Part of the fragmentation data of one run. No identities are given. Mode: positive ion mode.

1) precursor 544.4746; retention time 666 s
Ion m/z	rel_int
171.0624	3
173.0195	4
175.1155	11
199.0942	3
215.1391	3
267.0692	4
283.1808	4
377.3074	100
378.3569	22
379.2444	3
393.2761	22
394.2076	7
411.2949	12
412.2498	3
525.1712	5

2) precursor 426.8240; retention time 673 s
Ion m/z	rel_int
171.0362	8
173.0655	7
187.0951	5
199.0989	11
211.0703	16
213.0600	7
215.1385	7
225.1303	5
227.0597	6
241.0636	6
245.1180	9
249.1539	6
253.2083	5
265.1637	42
266.1264	5
267.1501	21
269.1616	75
270.1889	7
281.1490	8
284.1613	5
285.1194	12
287.1850	7
307.0753	13
309.2751	9
321.2073	9
324.3488	6
333.1937	6
339.2014	8
351.2676	5
381.2632	9
391.3022	66
392.2614	18
407.2886	20
408.2542	10
409.2740	100
410.2483	24

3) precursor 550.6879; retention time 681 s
Ion m/z	rel_int
167.0417	3
183.9725	6
236.0737	18
257.0518	9
257.8972	3
277.3032	4
299.1372	4
317.2611	5
343.1442	14
372.1746	4
391.2320	9
393.1960	19
394.2626	7
395.1190	4
405.3170	4
420.3184	4
433.1939	3
435.2744	5
445.2634	4
465.2617	6
478.3695	4
487.1195	4
488.3172	4
489.3645	4
503.2545	7
505.1652	5
506.1956	5
508.2319	6
518.3727	7
531.3222	21
531.9347	6
532.2566	30
533.2280	100
534.1956	25
534.3595	10
540.7635	6

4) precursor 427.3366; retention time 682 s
Ion m/z	rel_int
173.0954	15
211.1031	11
213.0828	12
227.0684	11
239.1484	10
249.1248	10
254.1579	8
263.0392	8
265.0706	17
267.1159	8
269.1232	13
281.1071	8
283.0296	13
285.1283	16
299.1577	14
301.1042	14
303.1953	15
309.2022	30
311.2324	17
321.1383	13
337.1659	12
339.1330	12
355.1523	9
365.1736	26
366.1999	27
379.2960	20
380.2644	11
381.2543	17
384.4611	9
389.2581	17
391.2985	47
398.3051	10
407.2649	60
408.2932	74
409.2578	100
410.3007	41

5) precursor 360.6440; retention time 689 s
Ion m/z	rel_int
184.1107	4
268.3030	100
269.2474	20
323.1096	3
341.2953	6
342.1250	4
352.1475	4

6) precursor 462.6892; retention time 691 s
Ion m/z	rel_int
154.0249	7
155.1124	80
156.1607	25
180.9256	6
206.1508	34
255.0298	11
282.3300	9
292.1266	14
300.2752	9
305.0837	22
306.1944	6
307.3481	53
308.3403	66
309.2675	11
319.1674	10
329.9874	7
350.1156	7
377.1725	9
379.0537	6
383.1501	6
390.2670	8
402.1960	15
413.1805	7
415.4426	7
416.0418	7
416.2430	8
425.3495	16
427.3557	7
432.2292	12
439.4603	6
443.2636	59
444.3138	17
445.2180	100
445.3575	16
446.1964	15
446.4553	7

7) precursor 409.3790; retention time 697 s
Ion m/z	rel_int
153.0637	4
185.0886	9
195.0983	12
196.0987	4
199.1866	5
209.1212	5
211.1085	11
213.0499	34
214.0640	5
223.0853	7
225.1482	6
227.1538	10
235.1430	4
249.0909	11
251.1711	10
252.0820	5
253.0799	4
263.1349	13
265.1167	15
267.1217	100
268.1650	29
269.1585	11
279.1496	5
289.1946	6
291.1498	4
293.1036	8
295.1507	16
307.2038	11
309.1965	30
310.1714	6
321.1830	24
322.1887	11
334.1365	5
390.2557	4
391.2581	28
392.2628	6

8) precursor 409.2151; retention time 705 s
Ion m/z	rel_int
157.0723	7
171.0530	9
173.0804	20
195.0688	10
199.1461	9
209.1182	7
211.0791	9
213.1265	32
223.1526	7
225.1213	8
237.0698	9
239.1012	8
247.1209	8
249.1293	12
251.0906	9
263.1129	8
265.1326	33
267.1688	100
268.1823	24
269.1065	21
275.1384	6
283.1079	5
293.1722	10
295.1030	8
303.2048	6
307.1643	8
309.1609	11
319.1721	8
321.1800	16
334.1107	6
373.2762	6
378.1302	6
389.2055	27
390.2794	11
391.2950	33
392.2443	22

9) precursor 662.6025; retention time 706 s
Ion m/z	rel_int
332.1229	28
333.1518	29
336.1250	57
377.2749	17
400.1603	17
406.0983	17
449.1585	21
481.1561	18
489.3220	13
495.1102	23
495.3320	17
543.4121	39
545.1489	15
549.2631	100
550.2816	32
551.2896	85
569.1957	18
588.3138	15
589.3817	14
599.1091	19
600.2902	17
601.3143	14
607.3168	50
616.3239	20
617.4697	21
627.4203	29
628.2922	31
630.4243	18
637.0902	13
641.7165	14
642.2871	82
643.3821	94
644.2893	48
644.9843	24
645.3078	37
646.3747	13

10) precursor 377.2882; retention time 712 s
Ion m/z	rel_int
145.0675	6
155.0603	8
157.0935	16
171.0745	7
183.0810	15
185.1143	10
195.0712	19
197.1035	19
199.1359	14
209.0765	15
213.1456	11
221.0995	6
223.1220	19
224.0748	10
225.1299	11
227.1269	6
237.1440	12
239.2221	9
249.1268	39
250.2153	6
251.1508	100
252.1292	11
253.1790	41
269.2108	7
278.1472	7
279.0927	8
283.2404	14
291.1976	13
292.1996	7
293.1740	100
294.1907	22
297.2379	19
305.1426	6
307.1939	26
311.2385	6
348.2411	60

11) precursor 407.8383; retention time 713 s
Ion m/z	rel_int
171.1015	7
173.0803	27
174.1176	4
209.0975	3
211.0775	7
223.1268	10
225.1566	5
237.1124	3
239.1481	6
249.1531	9
250.0938	3
263.1055	8
264.1547	3
265.2075	3
267.1390	100
268.1431	19
295.2456	3
305.1074	4
319.1477	8
389.2475	20
390.2482	6
391.2357	4

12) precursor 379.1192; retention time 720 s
Ion m/z	rel_int
133.1250	10
143.0958	13
145.1093	42
147.1736	9
149.1467	9
157.1028	18
159.1212	20
161.1304	9
171.0827	10
173.1594	16
185.1249	25
187.1674	8
197.1055	8
199.1231	21
201.1138	11
211.2021	10
213.1450	18
225.1664	12
227.1786	10
239.1364	19
241.1961	11
253.1663	100
254.1525	15
255.1557	12
267.1777	10
269.1990	10
271.2618	13
281.1533	15
283.2047	12
293.1412	16
295.1947	77
296.1987	10
297.2576	9
309.2123	82
310.2086	16
323.3158	17

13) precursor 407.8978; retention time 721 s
Ion m/z	rel_int
135.0832	22
171.1462	14
173.1144	50
185.1132	12
195.0835	15
199.0882	19
209.1579	23
211.1200	22
213.1064	41
223.0861	16
225.0830	17
227.0666	15
237.1399	21
247.0764	13
249.0953	21
251.1616	20
253.0944	16
261.1050	22
263.1620	15
265.1415	40
266.1465	19
267.1098	100
268.1105	35
269.1112	14
283.0951	16
289.1763	26
295.2115	17
303.1699	21
307.1840	43
309.1438	40
319.1543	21
320.1964	14
321.2063	29
349.2285	19
389.2358	35
391.2107	24

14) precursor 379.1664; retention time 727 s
Ion m/z	rel_int
129.0752	15
143.1065	12
145.1023	30
147.0785	13
157.0734	46
159.1201	65
171.0829	61
173.0654	12
185.1247	24
197.0978	36
199.0845	26
201.1751	14
209.1065	13
211.2196	19
213.1489	14
225.1569	18
239.0715	20
241.1620	11
251.1251	63
253.1772	100
254.1213	24
255.1987	23
267.1815	15
269.1596	14
271.1884	11
281.1758	13
283.2038	20
293.1559	63
294.1593	17
295.2411	64
297.2467	15
307.2278	16
309.2489	56
323.2156	16
348.2952	42
360.3131	16

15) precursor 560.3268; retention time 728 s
Ion m/z	rel_int
213.1604	10
245.1765	6
267.1466	9
268.2549	6
269.2253	7
283.1111	8
285.1809	11
306.0678	8
308.1383	8
327.2094	11
339.2315	6
348.2588	11
349.3229	8
363.2617	7
375.2452	8
381.3683	25
383.2574	22
384.3068	8
391.2578	50
392.3300	21
393.3028	21
394.3122	7
401.2889	20
409.2965	45
410.2467	10
419.3163	7
427.3061	100
428.2283	15
482.3564	10
499.2419	8
516.2708	19
518.0490	6
540.1739	8
541.4008	12
542.2827	92
543.2711	30

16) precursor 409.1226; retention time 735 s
Ion m/z	rel_int
123.1271	6
157.1143	4
169.1143	3
171.0793	6
173.1192	3
175.1317	3
187.1044	4
195.0526	3
199.1132	8
209.2422	3
211.1282	72
212.1358	11
213.1074	4
215.1329	4
223.1767	3
225.1082	7
245.1168	6
249.1860	4
251.1382	12
253.1226	5
265.1501	6
266.1548	5
267.1643	10
269.1227	100
270.1184	18
281.2549	3
284.1057	3
285.1158	9
303.2011	4
307.1371	5
321.2064	4
391.2589	24
392.2997	8

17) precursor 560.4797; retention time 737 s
Ion m/z	rel_int
265.1761	14
305.0975	11
307.2880	12
308.0994	14
329.1180	19
329.2939	14
381.2464	28
382.2129	11
383.1551	11
390.1717	14
391.2537	38
392.2904	18
393.1065	16
393.3076	18
409.2606	55
410.2778	17
411.4075	13
427.2820	81
428.2362	12
431.2977	16
469.1972	17
488.3015	11
490.3159	11
513.3066	26
514.3866	23
515.2196	63
516.2864	21
517.2347	12
520.1494	11
528.4603	12
538.2347	11
541.2368	29
542.2938	100
543.2904	66
544.3077	24
551.2250	14

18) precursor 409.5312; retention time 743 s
Ion m/z	rel_int
157.1363	4
187.0593	3
195.0724	3
199.1013	7
209.2148	4
211.1412	57
212.1224	10
213.1262	8
217.0527	4
225.0953	8
227.1075	3
237.0380	4
239.0582	4
241.1222	4
244.0559	3
245.0902	5
251.1389	9
252.1487	4
253.2069	3
254.1853	4
266.1385	3
267.1350	11
269.1524	100
270.1516	15
284.1490	4
285.1191	7
309.1614	3
321.1927	11
339.1722	3
367.1743	4
373.2236	4
391.2406	15
392.2303	4

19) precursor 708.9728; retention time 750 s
Ion m/z	rel_int
209.1273	5
211.1469	4
251.1255	3
252.1052	3
253.2075	3
267.1766	10
310.1776	4
450.3847	6
513.5100	5
534.4522	5
540.3588	5
541.3309	4
543.4727	8
544.3428	3
550.4619	6
552.4652	100
553.4600	35
554.4574	10
567.4695	16
568.4337	97
569.3890	16
569.6746	5
657.9595	3
672.5656	3
673.3920	4
689.3739	6
690.5320	48
691.5458	14
692.5708	4

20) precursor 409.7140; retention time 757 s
Ion m/z	rel_int
123.1282	6
173.1269	5
195.1632	5
197.1256	6
199.0858	6
201.1511	5
209.0733	5
211.1156	57
212.1196	13
213.1584	5
215.0652	7
225.1718	10
227.1444	7
235.1396	4
241.1138	6
245.1264	4
249.1578	6
251.1495	20
253.1251	5
263.1453	5
267.1528	13
269.1537	100
270.1510	21
271.1771	10
279.1302	5
281.1439	5
283.1977	8
285.1140	9
307.2201	5
321.2734	10
375.2802	4
381.2202	5
390.2581	5
391.2843	94
392.2755	26
393.2440	38

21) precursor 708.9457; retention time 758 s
Ion m/z	rel_int
267.1640	10
411.1830	11
415.2370	10
440.2947	14
450.3599	14
480.2910	10
544.4438	11
550.4957	13
552.4093	100
553.4187	34
567.4707	21
568.3566	40
568.5923	15
569.3588	13
587.3148	12
619.3488	14
627.2751	10
663.0565	68
663.3663	31
663.5302	14
664.1162	29
664.4105	19
664.9662	15
671.2974	13
672.3577	23
673.4002	17
688.9717	29
689.3914	16
689.6001	10
690.0244	24
690.4659	56
691.4556	22
692.5197	11
693.3120	30
706.4811	11
707.3929	14

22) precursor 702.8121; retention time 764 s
Ion m/z	rel_int
473.3737	4
514.4408	5
544.4355	22
545.4460	11
546.5048	6
562.4564	5
654.6035	78
655.5457	40
656.4895	11
684.5729	100
685.5167	57
686.6072	12

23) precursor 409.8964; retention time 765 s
Ion m/z	rel_int
157.0908	10
161.1189	6
171.1143	10
175.1056	11
183.1417	11
197.1260	10
199.1528	9
209.0273	6
211.1593	68
212.1526	15
213.0975	11
215.1216	8
225.1145	12
227.1425	6
229.1171	17
239.1620	9
241.0617	8
245.0625	9
251.1476	15
252.0818	6
253.1173	11
265.1071	8
267.1263	35
269.1845	100
270.1403	20
281.1339	8
285.1291	42
287.1964	9
309.1691	11
321.2112	10
339.1717	6
341.1501	6
351.1404	9
391.2786	46
392.3260	14
393.3001	63

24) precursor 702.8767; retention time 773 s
Ion m/z	rel_int
250.0806	6
300.2927	7
347.1458	5
350.1652	29
364.2282	29
375.3139	5
377.3492	31
393.3138	8
394.3028	7
444.3365	65
445.4257	26
449.2176	5
453.2821	5
477.2594	10
544.5070	20
546.4366	7
561.4066	5
577.2931	22
578.2906	6
591.3820	10
640.2269	6
654.5507	79
655.5534	38
656.4565	8
656.6758	6
658.2493	5
665.2795	11
666.3954	9
667.4291	11
668.4135	12
682.4263	8
683.3351	16
684.5262	100
685.5522	47
686.3360	13
701.3654	7

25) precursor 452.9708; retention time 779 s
Ion m/z	rel_int
184.2266	5
254.9818	4
269.1135	5
295.1187	12
309.1358	41
310.3036	8
311.0911	4
312.3874	100
323.1208	4
325.1274	24
383.2273	3
408.2289	3
410.2251	8
411.1964	40
413.2293	28
430.8698	6
431.2854	5
431.6965	9
431.9453	8
432.2379	8
433.1272	9
433.7531	6
434.2063	9
435.1396	3
449.3284	3
451.1581	4

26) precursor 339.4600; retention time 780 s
Ion m/z	rel_int
121.1243	3
143.1026	3
157.1452	3
163.1597	3
171.1104	3
177.1386	3
181.1406	4
185.1747	4
195.1685	5
199.1340	6
205.2255	4
209.1911	4
213.1209	6
223.2037	6
227.1784	5
237.2116	4
241.2060	8
251.1909	4
255.1920	12
269.2256	8
283.2039	4
303.2704	35
304.2900	7
321.2858	100
322.2750	17

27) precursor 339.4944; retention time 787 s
Ion m/z	rel_int
109.1349	7
149.0580	8
163.0884	8
167.1490	5
177.1105	5
181.0200	4
183.1472	4
184.1779	5
185.1200	7
195.1127	9
199.1943	6
205.1992	4
213.2403	8
214.1617	4
215.0217	4
219.2145	5
227.1947	20
241.0643	34
242.1888	5
251.2237	6
255.1563	21
255.2901	5
269.1564	5
283.1609	4
284.2092	4
289.2719	5
296.2758	4
303.2682	63
304.3475	10
318.1469	4
320.3304	5
321.2403	100
322.3008	8

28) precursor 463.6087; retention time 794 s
Ion m/z	rel_int
183.0635	4
184.1470	6
209.0819	4
279.0911	5
293.9287	4
299.2165	5
304.1782	4
330.9299	4
337.1249	4
337.3400	3
349.1963	4
351.2057	6
352.0842	4
355.2228	100
356.2257	32
357.1822	29
363.0923	4
366.7093	6
379.1342	4
391.2512	4
393.2144	8
400.3029	5
409.3372	5
417.3392	13
418.3648	4
419.2108	8
421.2340	6
427.2412	5
428.4215	4
434.3068	7
438.3976	3
445.2144	50
445.3815	5
446.4031	18
446.9949	4
447.3333	10

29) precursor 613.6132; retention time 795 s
Ion m/z	rel_int
185.0661	3
218.0842	4
243.0394	4
287.0621	5
288.0931	4
313.0803	8
331.1675	100
332.1325	12
335.2610	6
338.1780	3
350.8359	3
403.1220	5
417.1975	4
459.2051	4
460.1670	3
479.1798	4
491.2785	3
516.2173	5
525.0695	5
525.3826	10
539.2903	3
555.2958	3
568.4325	4
570.2975	6
577.2209	4
579.2891	4
582.2874	3
593.4022	16
594.3973	9
595.2131	15
596.5007	4
606.7419	4

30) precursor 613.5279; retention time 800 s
Ion m/z	rel_int
202.0205	16
277.1380	15
311.1008	12
313.1946	19
314.1630	16
331.1415	100
332.1818	12
335.2563	13
338.0363	12
341.2047	15
356.3075	13
377.2150	51
393.2989	12
401.6916	17
403.1533	14
419.1336	14
459.1175	13
459.3138	11
477.1880	12
497.3088	12
500.4323	11
551.3240	18
552.5626	14
565.9392	13
566.4664	21
568.3912	32
569.2024	18
577.5270	12
578.2913	41
582.2935	20
585.6445	13
594.3252	27
595.2710	49
595.4816	16
596.5433	23
597.3627	34

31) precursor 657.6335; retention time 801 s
Ion m/z	rel_int
281.0846	8
331.1168	9
375.1792	100
376.1946	22
377.2275	14
393.4105	10
409.1986	8
422.4065	8
433.2870	13
441.0820	8
445.2494	11
461.2305	13
495.2547	10
499.0316	8
510.1782	9
516.1813	8
583.0082	9
584.4360	11
593.3378	9
597.3578	12
603.3945	8
610.2367	9
611.2615	9
619.3940	16
621.5068	10
623.2203	13
625.1615	10
628.4253	8
638.2024	17
638.4648	22
639.0735	23
639.3655	27
639.5421	9
640.2153	18
640.4633	10
641.2938	17

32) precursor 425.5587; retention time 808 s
Ion m/z	rel_int
185.1354	7
197.0784	20
198.0115	9
209.0304	7
213.0974	12
215.1253	7
227.1288	8
253.1430	13
255.1132	14
256.1040	10
277.1176	7
281.0946	9
283.1063	44
295.1642	12
297.2324	11
301.1293	10
310.1924	7
311.2498	7
323.1957	10
337.1424	16
337.3454	7
338.2906	11
341.1610	11
361.2686	8
363.1117	14
365.2213	14
379.2697	58
380.2569	12
381.3028	58
382.2957	8
389.2758	12
397.2996	16
406.2365	27
407.2665	100
408.3358	92
409.2752	13

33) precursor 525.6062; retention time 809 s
Ion m/z	rel_int
255.1703	10
256.2359	16
268.2455	39
269.2278	17
270.2697	86
271.2494	11
282.2641	9
283.2612	100
284.3264	10
297.2770	17
298.3266	6
300.2994	11
311.1970	5
327.1347	13
393.2060	5
423.4118	7
444.7093	3
447.3598	4
449.2589	3
461.2455	4
463.3217	4
464.3117	7
479.2652	4
480.3147	4
489.3204	3
491.3705	4
506.2737	17
507.3710	19
508.2148	11
508.3991	7
509.3194	6
515.8658	3

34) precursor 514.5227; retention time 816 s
Ion m/z	rel_int
240.2526	22
241.2109	7
422.4993	100
423.4920	32
424.4721	5

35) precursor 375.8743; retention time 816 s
Ion m/z	rel_int
155.0974	4
157.1163	10
159.0752	4
171.0511	4
181.1206	3
183.0667	4
185.0998	3
195.0657	8
199.0891	7
207.0481	4
208.0827	5
209.0779	14
211.1678	8
223.1325	27
224.1501	7
225.0694	6
227.1204	4
235.0935	9
237.1542	9
249.0960	100
250.1256	23
251.1354	65
252.0209	6
252.1817	5
253.1331	5
263.1685	9
265.1335	4
277.1184	7
279.3343	3
291.1492	9
292.1415	10
293.1660	19
305.2458	10
320.1332	3
359.2093	5

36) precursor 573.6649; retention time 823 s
Ion m/z	rel_int
230.9276	10
276.2911	37
280.2106	27
282.0577	9
291.0088	11
336.2721	21
339.3030	14
341.3032	18
358.8061	11
372.2719	10
382.2119	10
391.3372	12
413.2407	9
420.1367	15
434.1170	12
453.2718	9
465.4007	12
475.3030	11
479.1927	30
481.3970	14
483.2093	17
495.3995	20
497.0531	9
509.3344	27
526.0529	13
529.4879	15
534.3717	9
536.2703	22
537.4158	16
538.5353	45
544.3442	12
554.2700	31
555.2917	15
556.5241	100
557.3905	31
564.8643	11

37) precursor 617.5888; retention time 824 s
Ion m/z	rel_int
217.9594	21
295.1468	19
301.1780	32
307.3688	64
308.2931	100
309.3619	62
370.2717	27
378.3523	37
382.3835	28
383.0863	36
391.3622	31
393.0226	42
419.2405	33
421.2722	25
437.2081	23
447.2131	35
499.3550	34
503.3719	21
528.9351	25
529.2417	39
533.6787	21
544.3138	42
553.5846	21
556.9598	20
561.3030	21
570.9858	24
571.4735	26
573.3269	36
581.3102	56
582.2142	29
582.4012	19
598.4001	95
599.3156	26
599.7426	36
600.3530	84
610.3031	26

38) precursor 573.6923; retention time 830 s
Ion m/z	rel_int
259.1863	11
263.1143	4
276.2488	11
277.2143	7
280.3092	28
290.9196	3
313.2316	3
337.2669	4
375.2263	3
376.2567	10
394.3148	8
395.3120	3
429.1936	3
463.3609	4
491.2434	4
510.5604	9
511.4030	5
513.3141	5
526.5382	8
527.3340	10
529.3807	3
535.3563	10
536.3740	8
537.2879	6
538.5139	63
539.5446	13
544.3794	6
549.3617	3
554.3031	18
555.2662	18
556.4526	100
557.5549	21
571.4929	3

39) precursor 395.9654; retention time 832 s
Ion m/z	rel_int
185.1403	4
199.0968	4
201.1138	3
209.1132	3
223.1300	5
237.1459	3
239.2214	3
241.1177	6
251.1658	27
252.1062	5
253.1864	8
265.1597	4
269.1952	34
270.2196	7
271.1931	10
283.2347	7
293.1983	35
294.1779	8
295.1436	3
297.2307	6
307.2201	21
311.1908	100
312.1909	16
313.2664	4
321.2065	5
325.1917	16
326.2270	5
335.2405	9
336.2153	3
337.2383	6
377.3039	87
378.2703	20
379.2663	5

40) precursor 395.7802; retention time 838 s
Ion m/z	rel_int
125.1508	5
145.0288	3
183.1038	4
199.1389	6
213.1879	5
215.0129	5
237.1388	8
241.1464	8
251.1440	18
252.1245	10
253.1700	36
254.1451	42
255.1383	7
256.1115	5
257.0715	4
269.1802	38
270.1405	7
271.2016	19
279.1115	5
283.2276	5
293.2106	45
294.2100	11
297.2103	7
307.2120	22
308.1852	9
311.2120	91
312.2054	21
325.2079	19
335.2501	9
336.2642	4
337.2270	8
338.1934	4
376.2708	8
377.2687	100
378.3188	30
379.3040	4

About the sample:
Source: Fungi
Instrument: amaZon X
Preparation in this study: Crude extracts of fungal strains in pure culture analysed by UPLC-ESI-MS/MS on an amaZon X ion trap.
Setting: root endosphere isolate
Method: UPLC-ESI-MS/MS, amaZon X
Material: crude extract of pure fungal culture
Dataset: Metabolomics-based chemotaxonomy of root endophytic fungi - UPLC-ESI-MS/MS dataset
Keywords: Endophytes, Fungi
MassIVE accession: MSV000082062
